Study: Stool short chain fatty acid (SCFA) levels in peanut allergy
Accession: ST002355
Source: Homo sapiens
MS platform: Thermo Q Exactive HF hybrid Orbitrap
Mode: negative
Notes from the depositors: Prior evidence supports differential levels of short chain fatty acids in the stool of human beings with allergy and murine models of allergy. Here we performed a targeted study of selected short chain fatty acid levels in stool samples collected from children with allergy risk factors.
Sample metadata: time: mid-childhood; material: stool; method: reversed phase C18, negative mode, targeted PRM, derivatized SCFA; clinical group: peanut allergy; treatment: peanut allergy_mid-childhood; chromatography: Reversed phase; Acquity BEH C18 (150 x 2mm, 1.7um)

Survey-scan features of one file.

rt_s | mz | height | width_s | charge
481 | 355.004 | 1.2e4 | 2 | -
481 | 395.035 | 8.1e3 | 34 | -
481 | 317.831 | 7.8e3 | 7 | -
481 | 337.013 | 6.7e3 | 5 | -
482 | 346.105 | 2.7e4 | 2 | -
482 | 238.995 | 1.6e4 | 15 | -
482 | 152.996 | 1.2e4 | 64 | -
482 | 336.993 | 2.1e4 | 3 | -
482 | 190.993 | 2.0e4 | 5 | -
483 | 237.036 | 2.9e4 | 3 | -
483 | 307.032 | 2.9e4 | 5 | -
483 | 173.003 | 2.4e4 | 37 | -
483 | 304.987 | 2.3e4 | 8 | -
483 | 369.020 | 2.0e4 | 2 | -
483 | 176.960 | 3.2e4 | 2 | -
483 | 283.021 | 2.9e4 | 3 | -
483 | 324.999 | 2.7e4 | 2 | -
483 | 324.994 | 2.0e4 | 3 | -
483 | 269.042 | 2.9e4 | 2 | -
483 | 403.113 | 2.5e4 | 4 | -
483 | 302.991 | 2.3e4 | 3 | -
484 | 367.004 | 3.1e4 | 7 | -
484 | 328.904 | 3.1e4 | 3 | -
484 | 303.028 | 2.4e4 | 5 | -
484 | 427.989 | 2.3e4 | 4 | -
484 | 395.021 | 2.2e4 | 4 | -
484 | 452.924 | 3.2e4 | 3 | -
484 | 263.157 | 3.0e4 | 4 | -
484 | 349.013 | 2.5e4 | 10 | -
484 | 207.005 | 2.5e4 | 3 | -
484 | 368.035 | 2.5e4 | 4 | -
484 | 289.100 | 2.4e4 | 5 | -
484 | 214.995 | 2.4e4 | 14 | -
484 | 361.873 | 2.0e4 | 5 | -
484 | 446.906 | 2.7e4 | 5 | -
484 | 288.992 | 2.7e4 | 6 | -
484 | 235.991 | 2.6e4 | 5 | -
484 | 180.989 | 2.5e4 | 3 | -
484 | 170.987 | 2.4e4 | 7 | -
484 | 387.010 | 2.4e4 | 4 | -
485 | 321.018 | 3.4e4 | 4 | -
485 | 443.866 | 1.7e4 | 5 | -
486 | 300.992 | 2.1e4 | 2 | -
486 | 350.013 | 2.9e4 | 4 | -
486 | 198.922 | 1.5e4 | 3 | -
486 | 313.012 | 1.0e4 | 3 | -
486 | 180.812 | 8.0e3 | 2 | -
487 | 209.935 | 1.9e4 | 5 | -
487 | 223.000 | 1.7e4 | 3 | -
487 | 172.941 | 1.6e4 | 5 | -
487 | 281.006 | 1.5e4 | 4 | -
487 | 170.833 | 1.4e4 | 2 | -
487 | 174.997 | 1.4e4 | 3 | -
487 | 181.976 | 1.3e4 | 3 | -
487 | 162.838 | 1.3e4 | 3 | -
487 | 228.908 | 8.7e3 | 2 | -
487 | 174.915 | 8.6e3 | 3 | -
487 | 262.851 | 8.4e3 | 2 | -
487 | 275.906 | 8.0e3 | 2 | -
487 | 241.883 | 2.4e4 | 4 | -
487 | 202.986 | 2.3e4 | 2 | -
487 | 219.045 | 1.4e4 | 3 | -
487 | 173.828 | 1.2e4 | 2 | -
487 | 329.955 | 1.1e4 | 2 | -
487 | 159.981 | 9.3e3 | 2 | -
487 | 307.875 | 8.5e3 | 2 | -
487 | 224.996 | 1.9e4 | 3 | -
487 | 236.759 | 1.7e4 | 3 | -
487 | 329.839 | 1.7e4 | 4 | -
487 | 439.889 | 1.7e4 | 3 | -
487 | 165.894 | 1.5e4 | 2 | -
487 | 186.998 | 1.2e4 | 3 | -
487 | 180.923 | 1.1e4 | 3 | -
487 | 188.933 | 9.7e3 | 2 | -
487 | 219.845 | 9.6e3 | 1 | -
487 | 247.924 | 9.5e3 | 2 | -
487 | 200.998 | 8.8e3 | 3 | -
487 | 216.937 | 8.7e3 | 2 | -
487 | 330.900 | 7.9e3 | 2 | -
487 | 255.822 | 3.3e4 | 3 | -
487 | 261.001 | 3.2e4 | 6 | -
487 | 267.848 | 1.7e4 | 3 | -
487 | 196.921 | 1.6e4 | 3 | -
487 | 301.919 | 1.4e4 | 3 | -
487 | 193.932 | 1.2e4 | 2 | -
487 | 150.946 | 9.7e3 | 3 | -
487 | 213.873 | 9.5e3 | 2 | -
487 | 285.037 | 9.1e3 | 2 | -
488 | 257.819 | 2.9e4 | 3 | -
488 | 171.831 | 2.8e4 | 2 | -
488 | 265.851 | 2.1e4 | 3 | -
488 | 199.805 | 1.8e4 | 4 | -
488 | 273.919 | 1.5e4 | 3 | -
488 | 229.874 | 1.1e4 | 2 | -
488 | 315.834 | 1.0e4 | 3 | -
488 | 302.899 | 1.0e4 | 1 | -
488 | 271.041 | 9.9e3 | 2 | -
488 | 171.830 | 1.6e4 | 3 | -
488 | 309.857 | 1.3e4 | 3 | -
488 | 189.921 | 1.2e4 | 3 | -
488 | 299.920 | 1.2e4 | 2 | -
488 | 171.066 | 7.7e3 | 2 | -
488 | 225.164 | 3.1e4 | 2 | -
488 | 199.921 | 2.2e4 | 4 | -
488 | 293.885 | 1.6e4 | 3 | -
488 | 154.918 | 7.4e3 | 2 | -
488 | 253.955 | 2.9e4 | 4 | -
488 | 265.109 | 2.8e4 | 3 | -
488 | 220.913 | 1.4e4 | 4 | -
488 | 265.031 | 1.3e4 | 2 | -
488 | 250.888 | 1.2e4 | 3 | -
488 | 424.819 | 8.0e3 | 2 | -
489 | 228.125 | 1.5e4 | 3 | -
489 | 159.893 | 1.4e4 | 3 | -
489 | 311.017 | 1.2e4 | 3 | -
489 | 295.041 | 1.0e4 | 3 | -
489 | 375.879 | 1.0e4 | 3 | -
489 | 247.020 | 9.3e3 | 2 | -
489 | 289.032 | 2.4e4 | 5 | -
489 | 203.013 | 2.1e4 | 2 | -
489 | 156.894 | 1.5e4 | 5 | -
489 | 294.983 | 1.4e4 | 2 | -
489 | 264.063 | 3.0e4 | 3 | -
489 | 250.995 | 2.2e4 | 1 | -
489 | 235.991 | 2.1e4 | 4 | -
489 | 305.007 | 1.9e4 | 4 | -
489 | 326.989 | 1.9e4 | 4 | -
489 | 154.923 | 1.8e4 | 6 | -
489 | 178.977 | 1.5e4 | 4 | -
490 | 267.010 | 3.3e4 | 2 | -
490 | 333.035 | 3.1e4 | 4 | -
490 | 403.113 | 2.9e4 | 3 | -
490 | 334.026 | 2.9e4 | 4 | -
490 | 242.990 | 2.8e4 | 2 | -
490 | 307.032 | 2.7e4 | 3 | -
490 | 285.001 | 2.3e4 | 3 | -
490 | 368.035 | 1.4e4 | 2 | -
490 | 239.015 | 2.9e4 | 3 | -
490 | 292.011 | 2.3e4 | 4 | -
490 | 285.017 | 2.2e4 | 6 | -
490 | 170.987 | 1.7e4 | 7 | -
490 | 168.989 | 1.7e4 | 26 | -
490 | 325.033 | 1.6e4 | 6 | -
491 | 319.022 | 3.2e4 | 5 | -
491 | 263.157 | 2.7e4 | 3 | -
491 | 334.998 | 2.6e4 | 6 | -
491 | 182.900 | 2.0e4 | 68 | -
491 | 449.135 | 1.9e4 | 4 | -
491 | 269.098 | 3.2e4 | 3 | -
491 | 283.001 | 2.7e4 | 5 | -
491 | 263.006 | 2.1e4 | 4 | -
491 | 287.016 | 1.9e4 | 4 | -
492 | 238.995 | 2.7e4 | 5 | -
492 | 218.989 | 2.7e4 | 7 | -
492 | 346.954 | 2.5e4 | 4 | -
492 | 187.097 | 2.4e4 | 7 | -
492 | 153.684 | 1.9e4 | 4 | -
492 | 319.987 | 2.7e4 | 3 | -
492 | 304.987 | 3.4e4 | 5 | -
492 | 328.904 | 2.8e4 | 2 | -
492 | 452.924 | 2.4e4 | 5 | -
492 | 413.026 | 2.3e4 | 3 | -
492 | 321.985 | 1.9e4 | 3 | -
492 | 317.043 | 1.6e4 | 2 | -
493 | 190.993 | 3.3e4 | 5 | -
493 | 445.185 | 2.9e4 | 3 | -
493 | 259.063 | 2.8e4 | 2 | -
493 | 173.023 | 1.9e4 | 12 | -
493 | 340.025 | 3.2e4 | 4 | -
493 | 289.032 | 2.8e4 | 25 | -
493 | 171.007 | 2.7e4 | 34 | -
493 | 235.862 | 2.3e4 | 15 | -
493 | 439.889 | 1.9e4 | 25 | -
493 | 431.017 | 1.6e4 | 2 | -
493 | 368.890 | 1.2e4 | 5 | -
493 | 154.923 | 2.3e4 | 62 | -
493 | 214.995 | 2.3e4 | 22 | -
493 | 253.955 | 2.2e4 | 60 | -
493 | 193.932 | 2.0e4 | 4 | -
493 | 301.919 | 1.7e4 | 61 | -
493 | 197.963 | 1.7e4 | 61 | -
493 | 228.188 | 1.7e4 | 1 | -
493 | 165.019 | 1.6e4 | 60 | -
493 | 362.876 | 1.4e4 | 60 | -
494 | 239.015 | 2.0e4 | 3 | -
494 | 180.923 | 1.4e4 | 4 | -
494 | 256.986 | 1.4e4 | 7 | -
494 | 199.002 | 1.4e4 | 30 | -
494 | 181.009 | 1.1e4 | 25 | -
494 | 458.144 | 2.5e4 | 3 | -
494 | 176.817 | 2.2e4 | 4 | -
494 | 156.894 | 1.5e4 | 5 | -
494 | 219.950 | 1.4e4 | 3 | -
494 | 163.941 | 1.3e4 | 5 | -
494 | 331.933 | 3.3e4 | 70 | -
494 | 174.997 | 1.4e4 | 3 | -
494 | 189.921 | 1.3e4 | 60 | -
494 | 281.026 | 1.1e4 | 58 | -
494 | 187.873 | 1.1e4 | 50 | -
494 | 301.032 | 8.9e3 | 43 | -
